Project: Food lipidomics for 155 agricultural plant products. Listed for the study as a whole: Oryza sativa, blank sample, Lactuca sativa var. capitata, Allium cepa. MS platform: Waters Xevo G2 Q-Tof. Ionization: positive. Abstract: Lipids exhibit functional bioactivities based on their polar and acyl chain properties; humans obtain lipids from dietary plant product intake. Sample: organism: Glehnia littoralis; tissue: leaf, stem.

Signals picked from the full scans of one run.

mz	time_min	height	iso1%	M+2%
728.6717	8.55	5.4e2	-	-
796.7179	8.55	4.1e2	-	-
993.8623	8.55	4.1e2	-	-
669.6118	8.57	1.1e3	-	-
1193.0103	8.57	6.3e2	-	-
893.5332	8.57	3.7e2	-	-
1007.8623	8.57	3.5e2	-	-
151.1248	8.57	3.5e2	-	-
925.5594	8.59	1.1e3	-	-
872.7910	8.59	9.5e2	-	-
976.8505	8.59	5.9e2	-	-
1031.9286	8.59	4.9e2	-	-
611.5474	8.59	2.8e2	-	-
960.8286	8.61	1.1e3	-	-
766.6451	8.61	8.4e2	-	-
758.5668	8.61	7.6e2	-	-
423.4036	8.61	6.0e2	-	-
748.6688	8.61	4.8e2	-	-
114.0927	8.61	4.1e2	-	-
674.6025	8.61	3.5e2	-	-
1065.8933	8.61	2.9e2	-	-
1036.8894	8.63	2.0e3	54	-
718.6493	8.63	9.6e2	55	-
111.0926	8.63	8.3e2	-	-
925.5798	8.63	8.1e2	-	-
1042.8984	8.63	6.3e2	-	-
149.0266	8.63	6.0e2	-	-
1003.8401	8.63	5.0e2	-	-
1035.8907	8.65	1.7e3	-	-
147.9319	8.65	1.3e3	-	-
960.8157	8.65	1.2e3	-	-
1042.8589	8.65	1.1e3	-	-
1019.7825	8.65	1.0e3	62	-
395.3687	8.65	1.0e3	-	-
1084.8618	8.65	7.4e2	-	-
986.8510	8.65	5.1e2	-	-
751.7226	8.65	5.0e2	-	-
1194.0157	8.65	4.4e2	-	-
1144.9292	8.65	4.0e2	-	-
716.5101	8.65	3.8e2	-	-
958.8539	8.65	2.9e2	-	-
971.8466	8.66	1.3e3	-	-
748.5984	8.66	1.2e3	-	-
1103.6960	8.66	9.1e2	67	-
171.1468	8.66	7.2e2	-	-
673.5788	8.66	7.1e2	-	-
710.6705	8.66	6.7e2	-	-
1122.9764	8.66	6.5e2	-	-
1124.9954	8.66	5.6e2	-	-
1044.9072	8.66	4.8e2	-	-
301.2187	8.66	4.0e2	-	-
397.3826	8.68	1.2e3	-	-
391.2834	8.68	1.1e3	39	-
1123.9772	8.68	8.7e2	-	-
199.1700	8.68	8.1e2	-	-
1030.9058	8.68	7.4e2	89	-
922.7401	8.68	6.3e2	-	-
1285.0236	8.68	3.9e2	-	-
974.8533	8.68	3.5e2	-	-
190.9558	8.69	1.1e3	-	-
1221.0671	8.69	8.0e2	-	-
1012.9097	8.69	7.5e2	-	-
1105.7101	8.69	6.6e2	79	-
931.7772	8.69	4.8e2	-	-
1222.0509	8.71	1.3e3	-	-
904.8131	8.71	1.3e3	-	-
1027.9151	8.71	8.5e2	-	-
1013.9327	8.71	7.8e2	-	-
1018.8445	8.71	6.5e2	-	-
427.3744	8.71	4.7e2	-	-
746.6689	8.71	4.4e2	-	-
733.6533	8.71	4.2e2	-	-
714.5179	8.71	3.2e2	-	-
391.2916	8.73	1.4e3	-	-
170.1294	8.73	1.0e3	-	-
125.1075	8.73	7.6e2	-	-
1060.9414	8.73	6.6e2	88	-
1040.8739	8.73	4.7e2	-	-
129.1042	8.73	4.6e2	-	-
800.7448	8.73	3.3e2	-	-
894.7437	8.73	3.3e2	-	-
191.1810	8.73	3.3e2	-	-
802.7375	8.75	1.9e3	43	-
992.8620	8.75	1.7e3	-	-
747.6759	8.75	6.1e2	-	-
893.7589	8.75	5.6e2	-	-
680.6186	8.77	1.7e3	32	-
1221.0404	8.77	9.8e2	-	-
1072.9570	8.77	9.5e2	68	-
978.8296	8.77	9.0e2	72	-
947.7772	8.77	6.8e2	-	-
939.8230	8.77	6.6e2	-	-
690.4952	8.77	6.3e2	-	-
1021.8671	8.78	9.6e2	-	-
865.7833	8.78	9.0e2	-	-
829.7507	8.78	5.5e2	-	-
1279.0608	8.78	4.1e2	-	-
872.7531	8.78	3.6e2	-	-
917.8353	8.78	2.7e2	-	-
1056.6748	8.79	1.2e3	-	-
776.7278	8.79	8.6e2	-	-
996.8770	8.79	6.9e2	-	-
1266.0568	8.79	4.6e2	-	-
979.8715	8.79	3.1e2	-	-
969.7548	8.80	2.0e3	-	-
940.8319	8.80	7.0e2	-	-
1053.6594	8.80	6.6e2	-	-
1043.8526	8.80	5.8e2	-	-
980.8476	8.80	5.2e2	47	-
965.6865	8.80	4.8e2	-	-
1094.9026	8.80	4.4e2	-	-
1066.9082	8.80	3.3e2	-	-
1055.6795	8.81	1.4e3	67	-
1053.6830	8.81	1.1e3	-	-
678.6092	8.81	1.1e3	-	-
1277.0652	8.81	8.9e2	-	-
1080.9009	8.81	7.7e2	-	-
969.8359	8.81	6.8e2	-	-
929.8137	8.81	6.3e2	-	-
1276.0612	8.81	5.7e2	-	-
872.5747	8.81	4.7e2	-	-
156.1379	8.81	3.3e2	-	-
1025.8793	8.81	3.2e2	-	-
891.8049	8.83	1.6e3	-	-
968.8612	8.83	1.4e3	-	-
840.7535	8.83	8.9e2	-	-
855.7369	8.83	8.5e2	-	-
169.1363	8.83	5.6e2	-	-
1264.0457	8.83	3.6e2	-	-
892.8149	8.85	1.6e3	-	-
751.7161	8.85	1.0e3	-	-
190.9600	8.85	9.0e2	-	-
1026.9069	8.85	6.1e2	-	-
751.7445	8.85	6.0e2	-	-
1095.9206	8.85	5.5e2	-	-
183.1486	8.85	3.4e2	-	-
953.8104	8.87	8.0e2	-	-
687.6117	8.87	7.8e2	35	-
1051.9623	8.87	7.5e2	-	-
147.1175	8.87	5.1e2	-	-
871.5689	8.87	4.9e2	-	-
339.3113	8.87	4.4e2	-	-
976.8275	8.87	3.0e2	-	-
369.3530	8.87	2.7e2	-	-
424.3990	8.90	1.8e3	-	-
149.9310	8.90	8.7e2	-	-
796.6964	8.90	8.5e2	-	-
147.9343	8.90	6.7e2	-	-
149.0178	8.90	4.2e2	-	-
1051.9351	8.92	1.5e3	-	-
714.5103	8.92	5.0e2	-	-
906.8273	8.92	3.4e2	-	-
734.6785	8.94	1.2e3	46	-
839.7923	8.94	7.7e2	-	-
325.2862	8.94	6.5e2	-	-
803.7439	8.94	5.4e2	-	-
393.3445	8.94	5.1e2	-	-
215.1771	8.94	3.9e2	-	-
975.8793	8.94	3.0e2	-	-
1381.2116	8.98	1.6e3	-	-
1221.0542	8.98	1.6e3	-	-
327.3044	8.98	1.1e3	-	-
953.8467	8.98	1.1e3	-	-
944.8527	8.98	1.0e3	-	-
149.1342	8.98	9.8e2	-	-
1386.1979	8.98	9.3e2	-	-
818.7801	8.98	7.4e2	-	-
758.5754	8.98	7.0e2	-	-
1122.8872	8.98	6.7e2	-	-
149.0277	8.98	5.9e2	-	-
297.2560	8.98	5.1e2	-	-
543.4840	8.98	3.5e2	-	-
1060.9683	8.98	3.2e2	86	-
711.6034	9.01	2.0e3	-	-
177.1641	9.01	1.7e3	-	-
879.6119	9.01	1.7e3	58	-
833.7789	9.01	1.5e3	-	-
797.5160	9.01	1.3e3	-	-
231.2107	9.01	1.2e3	-	-
712.6163	9.01	8.5e2	-	-
163.1484	9.01	8.1e2	-	-
838.7780	9.01	8.0e2	-	-
297.2602	9.01	5.7e2	-	-
259.2416	9.01	4.6e2	-	-
109.1033	9.01	4.5e2	-	-
796.5270	9.01	4.2e2	-	-
957.8386	9.01	4.0e2	-	-
864.7981	9.05	1.8e3	-	-
285.2579	9.05	1.2e3	-	-
982.8414	9.05	8.2e2	-	-
991.8150	9.05	8.1e2	-	-
958.8605	9.05	3.0e2	-	-
969.6592	9.08	1.9e3	-	-
990.8246	9.08	1.5e3	-	-
972.6578	9.08	1.4e3	-	-
271.2403	9.08	1.3e3	-	-
170.1285	9.08	9.9e2	-	-
968.8598	9.08	6.3e2	-	-
427.3803	9.08	5.0e2	-	-
872.5804	9.08	4.7e2	-	-
